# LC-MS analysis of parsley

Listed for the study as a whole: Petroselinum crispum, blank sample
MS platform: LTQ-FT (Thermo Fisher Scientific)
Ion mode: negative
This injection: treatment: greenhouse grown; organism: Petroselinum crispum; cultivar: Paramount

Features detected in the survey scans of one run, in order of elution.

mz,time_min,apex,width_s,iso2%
1122.372,46.20,2.9e4,53,-
1127.652,46.20,2.9e4,68,-
442.015,46.20,2.5e4,71,-
518.467,46.20,1.9e4,71,-
409.273,46.20,1.8e4,88,-
563.117,46.20,1.8e4,25,-
563.125,46.23,6.9e4,18,-
463.219,46.23,6.4e4,15,-
869.164,46.23,3.7e4,17,-
868.217,46.23,3.2e4,27,-
480.435,46.23,3.0e4,17,-
1077.330,46.23,2.5e4,9,-
1217.357,46.23,2.4e4,13,-
511.240,46.23,2.2e4,11,-
1027.367,46.23,2.1e4,13,-
875.320,46.23,2.1e4,13,-
789.288,46.23,1.8e4,21,-
1073.374,46.27,4.5e4,13,-
269.046,46.27,3.9e4,40,-
181.072,46.27,2.2e4,138,-
653.209,46.27,1.9e4,13,-
581.620,46.27,1.8e4,19,-
581.580,46.31,4.8e4,11,-
859.231,46.31,4.7e4,17,-
613.891,46.31,3.3e4,17,-
736.666,46.31,3.1e4,15,-
709.272,46.31,2.9e4,15,-
552.501,46.31,2.4e4,36,-
607.204,46.31,2.3e4,15,-
526.181,46.31,1.9e4,13,-
341.124,46.34,8.6e4,9,-
831.293,46.34,6.2e4,11,-
695.349,46.34,4.9e4,19,-
905.273,46.34,4.4e4,15,-
1341.356,46.34,4.3e4,13,-
723.142,46.34,4.1e4,13,-
769.387,46.34,4.1e4,35,-
1173.369,46.34,3.7e4,13,-
679.152,46.34,3.4e4,13,-
893.331,46.34,2.4e4,13,-
1051.332,46.38,6.0e4,15,-
1059.282,46.38,5.7e4,13,-
871.194,46.38,3.9e4,13,-
979.311,46.38,3.2e4,17,-
1037.351,46.38,3.2e4,19,-
983.284,46.38,2.0e4,13,-
487.183,46.41,9.2e4,17,-
769.256,46.41,8.3e4,12,-
781.183,46.41,6.5e4,22,-
981.326,46.41,5.3e4,47,-
801.226,46.41,4.7e4,12,-
677.343,46.41,4.5e4,12,-
565.230,46.41,3.5e4,15,-
839.226,46.41,3.5e4,17,-
609.219,46.41,3.4e4,17,-
915.315,46.41,3.2e4,13,-
736.685,46.41,2.9e4,24,-
859.289,46.41,2.8e4,15,-
847.232,46.41,2.5e4,13,-
801.283,46.41,2.5e4,12,-
1229.359,46.41,1.9e4,10,-
427.125,46.45,6.8e4,20,-
611.199,46.45,4.0e4,15,-
841.205,46.45,3.9e4,10,-
1029.419,46.45,2.6e4,13,-
690.656,46.45,2.1e4,31,-
489.198,46.48,7.4e4,17,-
465.271,46.48,6.6e4,16,-
860.220,46.48,6.1e4,13,-
871.325,46.48,5.5e4,11,-
429.141,46.48,4.8e4,18,-
767.226,46.48,4.4e4,15,-
845.309,46.48,3.5e4,17,-
1142.295,46.48,3.3e4,11,-
179.071,46.48,2.8e4,20,-
881.236,46.48,2.6e4,33,-
1424.870,46.48,1.9e4,8,-
565.193,46.48,1.9e4,13,-
443.193,46.52,5.0e4,13,-
893.403,46.52,3.1e4,13,-
885.379,46.52,2.4e4,11,-
1439.374,46.52,2.2e4,11,-
179.072,46.52,2.2e4,20,-
615.193,46.52,2.0e4,27,-
1157.803,46.55,7.1e4,12,-
875.225,46.55,4.3e4,16,-
693.277,46.55,3.3e4,22,-
581.611,46.55,3.0e4,16,-
1012.339,46.55,2.7e4,20,-
1011.241,46.55,2.7e4,20,-
767.371,46.55,2.7e4,24,-
1059.431,46.55,2.6e4,12,-
613.923,46.55,2.4e4,16,-
503.254,46.55,1.9e4,12,-
1454.378,46.60,3.1e4,14,-
529.287,46.60,1.8e4,14,-
1172.307,46.64,5.5e4,16,-
1469.383,46.64,5.3e4,14,-
581.595,46.64,3.7e4,9,-
1484.389,46.64,3.0e4,11,-
